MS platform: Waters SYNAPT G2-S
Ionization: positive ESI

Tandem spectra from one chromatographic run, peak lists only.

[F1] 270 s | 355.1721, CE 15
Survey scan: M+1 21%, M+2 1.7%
above 20% of base peak: 121.992; 126.995; 128.005; 130.063; 131.076; 131.084; 140.007; 140.969; 143.177; 162.985; 170.011; 181.034; 181.999; 187.829; 188.997; 190.871; 206.081; 207.090; 212.876; 221.015; 224.870; 252.023; 265.126; 271.137; 315.129; 325.107; 336.088; 338.064

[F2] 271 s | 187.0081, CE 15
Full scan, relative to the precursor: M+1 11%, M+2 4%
above 20% of base peak: 105.028; 128.123; 155.086; 173.098

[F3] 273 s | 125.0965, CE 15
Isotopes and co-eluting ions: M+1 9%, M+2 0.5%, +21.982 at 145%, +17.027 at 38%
above 20% of base peak: 102.049; 107.086; 113.580; 119.050

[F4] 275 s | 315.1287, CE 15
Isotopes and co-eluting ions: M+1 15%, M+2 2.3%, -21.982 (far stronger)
above 20% of base peak: 107.077; 109.972; 125.027; 128.062; 139.052; 142.076; 152.965; 154.079; 157.076; 167.075; 173.030; 186.086; 197.135; 206.939; 217.071; 217.098; 237.831; 252.252; 277.085; 279.106; 294.144; 299.105; 299.133; 315.124

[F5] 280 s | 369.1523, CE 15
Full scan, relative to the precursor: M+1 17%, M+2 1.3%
above 20% of base peak: 104.011; 117.864; 118.021; 131.097; 139.106; 172.217; 181.014; 192.095; 193.119; 199.023; 206.956; 212.131; 226.741; 229.871; 243.053; 261.261; 272.047; 286.263; 290.177; 297.135; 305.171; 321.801; 335.321; 349.761; 360.326; 360.895; 367.205; 369.149

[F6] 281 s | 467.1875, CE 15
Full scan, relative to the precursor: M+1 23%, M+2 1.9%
above 20% of base peak: 119.940; 212.118; 223.133; 291.154; 291.163; 292.157; 293.171; 294.170; 295.093; 295.192; 319.754; 332.797; 347.998; 386.456; 427.975; 449.049; 453.097; 462.809; 467.186
5-20%: 144.083; 237.005; 256.911; 278.115; 291.783; 307.177; 344.164; 345.776; 404.347

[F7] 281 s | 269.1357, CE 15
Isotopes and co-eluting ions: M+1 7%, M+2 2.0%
above 20% of base peak: 105.071; 119.083; 121.067; 129.070; 132.905; 136.083; 137.096; 141.070; 148.920; 149.095; 152.077; 159.041; 159.094; 162.012; 165.061; 167.072; 171.066; 174.902; 184.081; 197.132; 199.098; 205.868; 210.970; 212.125; 253.030

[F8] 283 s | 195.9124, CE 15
above 20% of base peak: 105.069; 108.053; 119.073; 120.954; 124.899; 142.075; 145.033; 155.064; 160.036

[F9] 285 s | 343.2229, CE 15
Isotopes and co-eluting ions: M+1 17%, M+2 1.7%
above 20% of base peak: 140.109; 343.223
5-20%: 109.982; 112.043; 123.137; 140.105; 141.001; 142.078; 144.101; 150.195; 153.092; 176.154; 190.870; 231.192; 242.072; 246.794; 257.788; 273.050; 281.207; 283.315; 287.228; 299.104; 307.011; 307.314; 320.712; 325.116; 339.879; 340.864

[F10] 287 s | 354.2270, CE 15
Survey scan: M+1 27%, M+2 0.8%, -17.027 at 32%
above 20% of base peak: 115.055; 135.116; 161.062; 162.093; 171.856; 189.846; 203.071; 225.897; 230.107; 233.856; 236.834; 255.875; 257.094; 286.158; 289.858

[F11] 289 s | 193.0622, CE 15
above 20% of base peak: 105.072; 109.063; 111.076; 130.054; 133.103; 134.009; 135.044; 136.053; 154.985; 157.882; 181.006; 184.904
5-20%: 135.050

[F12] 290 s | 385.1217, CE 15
above 20% of base peak: 130.074; 131.053; 141.173; 154.935; 172.991; 184.073; 189.027; 189.128; 211.165; 212.897; 222.960; 233.854; 234.194; 247.010; 257.086; 291.840; 297.105; 302.781; 309.166; 310.377; 322.162

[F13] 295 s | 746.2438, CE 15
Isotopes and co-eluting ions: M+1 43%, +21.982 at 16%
above 20% of base peak: 168.996; 264.999; 270.165; 297.074; 347.716; 349.998; 369.817; 391.132; 400.063; 402.084; 407.108; 422.437; 444.761; 491.913; 505.698; 549.699; 557.030; 570.150; 573.069; 589.683; 599.672; 614.120; 624.172; 631.509; 655.012

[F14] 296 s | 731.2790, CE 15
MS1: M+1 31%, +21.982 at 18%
above 20% of base peak: 200.950; 269.135; 299.261; 334.040; 397.830; 404.478; 405.891; 427.137; 437.666; 481.840; 501.018; 573.767; 600.660; 608.286; 731.276

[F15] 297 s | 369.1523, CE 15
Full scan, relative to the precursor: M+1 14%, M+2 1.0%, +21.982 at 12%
above 20% of base peak: 121.102; 125.873; 132.065; 139.947; 141.131; 142.960; 181.031; 193.116; 193.121; 194.862; 198.245; 205.837; 244.763; 246.884; 248.030; 249.837; 257.196; 263.092; 264.283; 264.775; 271.079; 274.137; 287.037; 295.824; 308.230; 324.213; 332.277; 359.897

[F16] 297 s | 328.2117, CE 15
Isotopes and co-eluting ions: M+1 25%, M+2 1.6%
above 20% of base peak: 125.096; 174.054; 209.870; 209.877; 227.883; 239.977; 249.832; 254.988
5-20%: 105.072; 109.059; 109.065; 142.038; 161.095; 163.043; 164.871; 183.013; 191.863; 192.175; 195.097; 199.831; 205.119; 208.770; 217.843; 233.826; 248.902; 253.938; 255.211; 304.961

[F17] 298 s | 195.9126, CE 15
above 20% of base peak: 103.056; 115.964; 116.928; 117.956; 126.072; 142.072; 166.067; 184.120

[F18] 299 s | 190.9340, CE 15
above 20% of base peak: 106.075; 107.049; 115.967; 133.101; 134.891; 136.047; 147.119

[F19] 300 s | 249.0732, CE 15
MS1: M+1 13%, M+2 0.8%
above 20% of base peak: 133.914; 149.909
5-20%: 105.070; 120.081; 124.857; 132.905; 146.038; 148.040; 150.067; 150.909; 150.916; 158.109; 161.057; 167.916; 167.921; 181.101; 183.115; 185.933; 186.994; 190.096; 190.928; 190.934; 199.155; 203.105; 209.943; 234.207; 239.931; 249.073

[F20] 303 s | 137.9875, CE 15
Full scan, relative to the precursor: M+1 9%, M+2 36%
above 20% of base peak: 110.092; 118.922

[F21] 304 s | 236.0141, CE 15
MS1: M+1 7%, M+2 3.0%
above 20% of base peak: 118.039; 132.904; 133.910; 133.914; 139.023; 149.910; 150.914; 151.921; 167.917
5-20%: 113.068; 130.909; 134.118; 135.109; 136.930; 152.918; 163.076; 173.912; 177.905; 195.913; 197.928; 199.080

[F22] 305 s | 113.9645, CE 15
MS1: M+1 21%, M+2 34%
above 20% of base peak: 113.033

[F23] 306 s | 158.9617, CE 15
above 20% of base peak: 103.196; 105.074; 124.960

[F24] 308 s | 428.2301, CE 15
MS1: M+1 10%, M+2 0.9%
above 20% of base peak: 428.229
5-20%: 131.050; 151.953; 230.765; 255.155; 270.970; 304.081; 374.322; 376.206; 386.976; 395.381
below 5%: 151.079; 152.815; 162.091; 167.020; 179.224; 180.101; 204.019; 217.122; 217.989; 265.038; 280.327; 287.772; 295.848; 305.087; 336.237; 371.153; 390.139

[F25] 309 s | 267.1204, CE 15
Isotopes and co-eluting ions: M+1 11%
above 20% of base peak: 115.053; 119.048; 119.069; 125.098; 129.032; 131.087; 131.950; 132.902; 133.008; 133.913; 144.995; 146.928; 150.915; 150.920; 153.058; 161.059; 167.922; 168.868; 179.072; 184.885; 200.863; 201.127; 250.842; 267.121

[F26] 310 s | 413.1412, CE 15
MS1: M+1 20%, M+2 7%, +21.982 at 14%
above 20% of base peak: 105.069; 117.073; 145.103; 149.972; 151.076; 159.118; 163.099; 191.153; 193.009; 197.062; 200.990; 209.852; 215.008; 223.130; 237.111; 248.008; 249.093; 282.811; 299.182; 302.797; 313.818; 315.155; 320.759; 339.750; 339.838; 369.139; 378.164; 399.227

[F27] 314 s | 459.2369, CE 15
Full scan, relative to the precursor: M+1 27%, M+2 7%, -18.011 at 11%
above 20% of base peak: 133.060; 155.086; 159.121; 162.016; 162.092; 171.084; 197.095; 205.972; 217.091; 221.060; 237.163; 244.141; 283.185; 310.004; 310.777; 311.118; 321.870; 328.951; 347.406; 353.071; 357.959; 365.385; 373.244; 376.683; 377.260; 397.163; 433.386; 445.151

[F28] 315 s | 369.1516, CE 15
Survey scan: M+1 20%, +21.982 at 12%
above 20% of base peak: 105.072; 118.076; 125.021; 149.093; 157.101; 158.077; 170.110; 192.114; 195.140; 207.874; 212.882; 213.109; 216.025; 218.024; 219.032; 223.805; 230.073; 244.787; 245.115; 251.980; 264.914; 271.982; 298.836; 299.100; 303.044

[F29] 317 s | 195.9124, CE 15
above 20% of base peak: 111.097; 121.067; 136.932; 142.078; 149.922; 153.913; 156.067; 172.024; 176.900

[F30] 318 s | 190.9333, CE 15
above 20% of base peak: 103.056; 105.073; 107.048; 115.056

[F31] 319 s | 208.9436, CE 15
above 20% of base peak: 103.054; 119.957; 134.895; 138.966; 141.817; 150.915; 152.066; 163.814; 166.077; 183.030

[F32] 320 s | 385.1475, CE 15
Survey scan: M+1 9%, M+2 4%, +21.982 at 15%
above 20% of base peak: 109.000; 131.084; 134.175; 162.066; 173.899; 178.081; 178.978; 191.095; 192.053; 201.771; 209.099; 252.898; 254.257; 256.803; 261.775; 261.809; 272.172; 278.860; 297.828; 299.184; 308.126; 321.319; 352.665; 355.235; 355.389; 368.140; 379.815; 385.144

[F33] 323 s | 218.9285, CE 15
above 20% of base peak: 100.959; 103.055; 109.104; 132.055; 136.933; 163.950; 177.051; 186.038; 194.995; 206.066

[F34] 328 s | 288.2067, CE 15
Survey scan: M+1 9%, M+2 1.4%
above 20% of base peak: 144.105; 145.105; 146.108; 166.931; 228.125; 229.872; 288.204; 288.209
5-20%: 102.091; 108.090; 123.115; 123.119; 126.049; 129.080; 139.041; 140.909; 145.076; 145.087; 147.113; 159.027; 160.111; 163.189; 211.867; 215.046; 243.912; 258.020

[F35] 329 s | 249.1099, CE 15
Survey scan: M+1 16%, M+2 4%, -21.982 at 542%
above 20% of base peak: 132.905; 149.908; 190.936
5-20%: 111.893; 129.928; 132.055; 136.090; 137.105; 143.083; 148.923; 150.904; 150.913; 150.916; 151.904; 151.924; 153.000; 155.071; 156.093; 161.003; 167.919; 172.922; 178.907; 192.920; 206.923; 221.133; 225.741; 231.777
below 5%: 148.992

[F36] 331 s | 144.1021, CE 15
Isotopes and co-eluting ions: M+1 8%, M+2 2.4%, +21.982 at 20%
above 20% of base peak: 129.068; 131.452; 144.104

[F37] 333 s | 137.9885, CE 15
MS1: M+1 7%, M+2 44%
above 20% of base peak: 113.112; 115.968; 117.117; 124.913

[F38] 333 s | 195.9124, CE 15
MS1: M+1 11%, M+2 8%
above 20% of base peak: 113.963; 117.938; 120.954; 125.062; 128.066; 152.063; 156.975; 182.038

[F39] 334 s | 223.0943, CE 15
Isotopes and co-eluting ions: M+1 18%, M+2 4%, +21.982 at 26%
above 20% of base peak: 114.956; 133.914; 141.959; 150.918; 150.964; 162.978; 193.002

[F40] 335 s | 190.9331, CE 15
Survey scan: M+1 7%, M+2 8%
above 20% of base peak: 111.044; 128.064; 134.944; 135.046; 142.063; 162.829; 175.207

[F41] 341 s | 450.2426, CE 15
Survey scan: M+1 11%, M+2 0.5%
above 20% of base peak: 450.243
5-20%: 205.051
below 5%: 107.052; 109.067; 144.932; 145.036; 145.103; 169.097; 177.054; 188.115; 189.093; 193.048; 206.053; 210.148; 219.081; 239.725; 273.112; 275.161; 290.847; 314.128; 318.791; 336.782; 391.762; 400.206; 402.284; 405.940; 425.277; 442.349

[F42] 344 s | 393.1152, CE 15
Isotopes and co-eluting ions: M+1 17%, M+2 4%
above 20% of base peak: 103.847; 107.050; 115.001; 152.993; 154.087; 167.142; 168.136; 187.897; 203.185; 210.012; 217.081; 217.086; 218.273; 230.758; 230.822; 232.760; 255.899; 269.120; 291.017; 305.792; 326.780; 331.148; 337.394; 350.990; 357.011; 362.879; 376.936; 378.423

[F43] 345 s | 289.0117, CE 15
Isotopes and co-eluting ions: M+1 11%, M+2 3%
above 20% of base peak: 112.087; 114.135; 114.902; 114.959; 129.069; 131.979; 132.898; 141.070; 145.838; 157.066; 157.899; 165.073; 172.080; 176.966; 178.032; 204.044; 207.924; 209.057; 210.055; 213.081; 224.213; 251.052; 257.719; 258.131; 262.183; 272.145; 276.143; 280.345

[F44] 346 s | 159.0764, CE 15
above 20% of base peak: 124.990

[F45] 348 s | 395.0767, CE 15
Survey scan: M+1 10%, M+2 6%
above 20% of base peak: 104.018; 109.996; 110.094; 118.931; 145.814; 158.094; 174.984; 175.180; 199.854; 214.783; 219.048; 229.121; 248.809; 256.943; 271.730; 291.875; 302.860; 319.762; 321.266; 327.059; 327.218; 333.878; 348.809; 363.830; 373.157; 373.789; 381.314; 383.684

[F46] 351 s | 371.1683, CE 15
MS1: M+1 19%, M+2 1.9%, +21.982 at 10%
above 20% of base peak: 104.011; 119.088; 126.090; 145.012; 153.072; 155.005; 158.059; 175.219; 195.136; 221.075; 226.140; 263.103
5-20%: 121.061; 128.061; 149.096; 183.116; 185.132; 187.024; 207.137; 233.078; 255.088; 268.132; 300.150; 309.006; 311.808; 327.184; 328.802; 335.144

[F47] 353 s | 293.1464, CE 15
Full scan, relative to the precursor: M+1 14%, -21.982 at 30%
above 20% of base peak: 107.013; 107.087; 128.999; 129.983; 134.920; 147.083; 154.000; 155.088; 157.100; 159.118; 162.104; 166.091; 169.067; 171.082; 173.026; 185.100; 193.105; 210.104; 215.079; 218.108; 221.095; 224.127; 239.144; 253.200; 259.285; 279.211; 286.271; 293.147

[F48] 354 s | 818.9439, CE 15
above 20% of base peak: 178.136; 187.143; 303.169; 304.107; 477.302; 488.350; 493.167; 567.370; 598.858; 615.819; 622.125; 678.709; 691.881; 703.874; 723.557; 728.273; 731.896; 732.120; 744.903; 757.669; 762.059; 763.559; 769.909; 775.628; 790.730; 791.431; 793.078; 816.988

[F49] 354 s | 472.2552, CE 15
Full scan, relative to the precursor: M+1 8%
above 20% of base peak: 472.253
5-20%: 155.005; 193.098; 298.107; 299.092; 304.023; 455.308
below 5%: 104.993; 139.007; 155.882; 159.119; 189.131; 223.088; 229.132; 245.046; 248.976; 255.092; 258.114; 258.135; 295.198; 297.164; 297.202; 314.177; 330.136; 335.994; 339.130; 353.018; 382.334

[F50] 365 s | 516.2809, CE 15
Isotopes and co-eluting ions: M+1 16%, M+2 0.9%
above 20% of base peak: 322.140; 516.275
5-20%: 105.069; 119.048; 137.095; 142.939; 159.083; 165.090; 180.100; 195.861; 203.072; 297.048; 309.076; 314.093; 316.118; 324.150; 326.747; 341.158; 362.196; 378.065; 379.184; 399.060; 400.090; 428.219; 464.039; 473.160; 477.195; 486.907

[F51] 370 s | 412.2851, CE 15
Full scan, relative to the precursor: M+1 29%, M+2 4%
above 20% of base peak: 107.085; 117.070; 119.084; 129.075; 133.101; 140.010; 143.086; 147.117; 149.131; 159.119; 171.084; 199.021; 208.169; 209.135; 215.178; 231.196; 235.126; 235.169; 238.914; 247.143; 263.179; 286.117; 298.910; 319.241; 336.946; 337.253; 387.212; 396.243
